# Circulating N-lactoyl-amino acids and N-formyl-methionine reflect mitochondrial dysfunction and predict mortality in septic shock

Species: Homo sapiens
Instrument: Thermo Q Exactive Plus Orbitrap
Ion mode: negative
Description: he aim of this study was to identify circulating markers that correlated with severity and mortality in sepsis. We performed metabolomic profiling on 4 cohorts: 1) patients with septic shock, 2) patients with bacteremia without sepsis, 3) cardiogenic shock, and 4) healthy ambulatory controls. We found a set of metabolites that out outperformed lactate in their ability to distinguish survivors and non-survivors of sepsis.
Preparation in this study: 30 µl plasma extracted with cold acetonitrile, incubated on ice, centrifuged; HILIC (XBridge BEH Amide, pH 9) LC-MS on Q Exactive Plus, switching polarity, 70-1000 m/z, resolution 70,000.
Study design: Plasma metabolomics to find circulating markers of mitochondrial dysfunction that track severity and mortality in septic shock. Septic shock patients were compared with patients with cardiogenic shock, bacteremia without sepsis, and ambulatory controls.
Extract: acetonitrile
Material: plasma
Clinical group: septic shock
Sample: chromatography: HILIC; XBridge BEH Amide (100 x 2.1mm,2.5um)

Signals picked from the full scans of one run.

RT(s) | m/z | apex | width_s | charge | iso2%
194 | 135.971 | 6.1e4 | 19 | - | -
194 | 402.689 | 6.1e4 | 9 | - | -
194 | 346.118 | 5.6e4 | 9 | - | -
194 | 156.878 | 5.6e4 | 9 | - | -
194 | 204.066 | 5.1e4 | 12 | - | -
194 | 145.014 | 4.3e4 | 16 | - | -
194 | 576.172 | 4.2e4 | 16 | - | -
194 | 196.048 | 3.8e4 | 19 | - | -
194 | 250.093 | 3.7e4 | 8 | - | -
195 | 268.801 | 6.2e5 | 12 | - | -
195 | 217.027 | 4.2e5 | 12 | - | -
195 | 270.798 | 4.1e5 | 12 | - | -
195 | 267.109 | 4.0e5 | 12 | - | -
195 | 113.049 | 3.6e5 | 11 | - | -
195 | 293.176 | 2.3e5 | 14 | 1 | -
195 | 197.032 | 2.0e5 | 11 | - | -
195 | 433.127 | 1.8e5 | 13 | 1 | 37
195 | 328.757 | 1.7e5 | 11 | - | -
195 | 132.045 | 1.0e5 | 11 | - | -
195 | 130.023 | 8.7e4 | 14 | - | -
195 | 110.036 | 7.7e4 | 13 | - | -
195 | 384.718 | 7.6e4 | 12 | - | -
195 | 222.077 | 7.4e4 | 11 | - | -
195 | 180.970 | 7.4e4 | 14 | - | -
195 | 639.307 | 7.3e4 | 8 | - | -
195 | 159.030 | 7.0e4 | 28 | - | -
195 | 277.096 | 6.9e4 | 12 | - | -
195 | 200.986 | 6.8e4 | 16 | - | -
195 | 207.088 | 6.6e4 | 8 | - | -
195 | 169.834 | 6.5e4 | 15 | - | -
195 | 315.164 | 6.4e4 | 7 | - | -
195 | 460.648 | 6.1e4 | 8 | - | -
195 | 444.674 | 5.8e4 | 8 | - | -
195 | 300.749 | 5.2e4 | 8 | - | -
195 | 123.902 | 5.0e4 | 19 | - | -
195 | 214.837 | 4.6e4 | 11 | - | -
195 | 260.044 | 4.3e4 | 11 | - | -
196 | 397.150 | 7.4e5 | 15 | 1 | -
196 | 186.041 | 6.1e5 | 12 | - | -
196 | 179.048 | 3.0e5 | 11 | - | -
196 | 495.297 | 2.9e5 | 20 | 1 | -
196 | 218.990 | 2.3e5 | 13 | - | -
196 | 158.939 | 1.9e5 | 14 | - | -
196 | 93.010 | 1.9e5 | 125 | - | -
196 | 292.071 | 1.6e5 | 9 | - | -
196 | 222.968 | 1.4e5 | 18 | - | -
196 | 261.088 | 1.4e5 | 7 | - | -
196 | 77.040 | 1.3e5 | 11 | - | -
196 | 219.024 | 1.3e5 | 12 | - | -
196 | 161.009 | 1.3e5 | 14 | - | -
196 | 230.013 | 1.3e5 | 15 | - | -
196 | 175.025 | 1.3e5 | 19 | - | -
196 | 275.036 | 1.1e5 | 14 | - | -
196 | 342.734 | 1.0e5 | 12 | - | -
196 | 257.176 | 9.5e4 | 11 | - | -
196 | 419.221 | 9.2e4 | 11 | - | -
196 | 301.052 | 9.1e4 | 14 | - | -
196 | 465.250 | 8.7e4 | 14 | - | -
196 | 119.050 | 8.2e4 | 12 | - | -
196 | 134.897 | 8.0e4 | 18 | - | -
196 | 330.092 | 7.7e4 | 14 | - | -
196 | 288.770 | 7.0e4 | 8 | - | -
196 | 342.078 | 6.8e4 | 13 | - | -
196 | 291.084 | 6.6e4 | 17 | - | -
196 | 244.138 | 6.6e4 | 6 | - | -
196 | 373.102 | 6.5e4 | 14 | - | -
196 | 211.061 | 6.3e4 | 7 | - | -
196 | 277.033 | 6.2e4 | 13 | - | -
196 | 531.273 | 5.8e4 | 13 | - | -
196 | 297.063 | 5.7e4 | 5 | - | -
196 | 173.968 | 5.2e4 | 8 | - | -
196 | 160.040 | 5.0e4 | 12 | - | -
196 | 98.949 | 4.8e4 | 11 | - | -
196 | 512.269 | 4.8e4 | 7 | - | -
196 | 194.015 | 4.3e4 | 17 | - | -
196 | 149.072 | 4.0e4 | 9 | - | -
198 | 334.118 | 5.2e5 | 11 | 1 | 34
198 | 163.040 | 3.5e5 | 14 | - | -
198 | 112.048 | 2.3e5 | 11 | - | -
198 | 174.964 | 2.2e5 | 12 | - | -
198 | 112.091 | 1.6e5 | 11 | - | -
198 | 371.105 | 1.5e5 | 15 | - | -
198 | 149.025 | 1.4e5 | 8 | - | -
198 | 225.008 | 1.3e5 | 17 | - | -
198 | 172.098 | 1.2e5 | 8 | - | -
198 | 258.992 | 8.5e4 | 12 | - | -
198 | 239.093 | 8.1e4 | 12 | - | -
198 | 182.032 | 7.4e4 | 13 | - | -
198 | 175.001 | 7.2e4 | 11 | - | -
198 | 221.035 | 6.7e4 | 14 | - | -
198 | 208.062 | 6.5e4 | 17 | - | -
198 | 294.068 | 5.7e4 | 8 | - | -
198 | 151.022 | 5.6e4 | 5 | - | -
198 | 267.135 | 4.5e4 | 12 | - | -
199 | 315.042 | 4.1e5 | 16 | 1 | -
199 | 135.045 | 3.8e5 | 14 | - | -
199 | 220.971 | 3.3e5 | 16 | - | -
199 | 200.035 | 2.7e5 | 8 | - | -
199 | 443.257 | 2.5e5 | 20 | 1 | -
199 | 276.978 | 2.2e5 | 12 | - | -
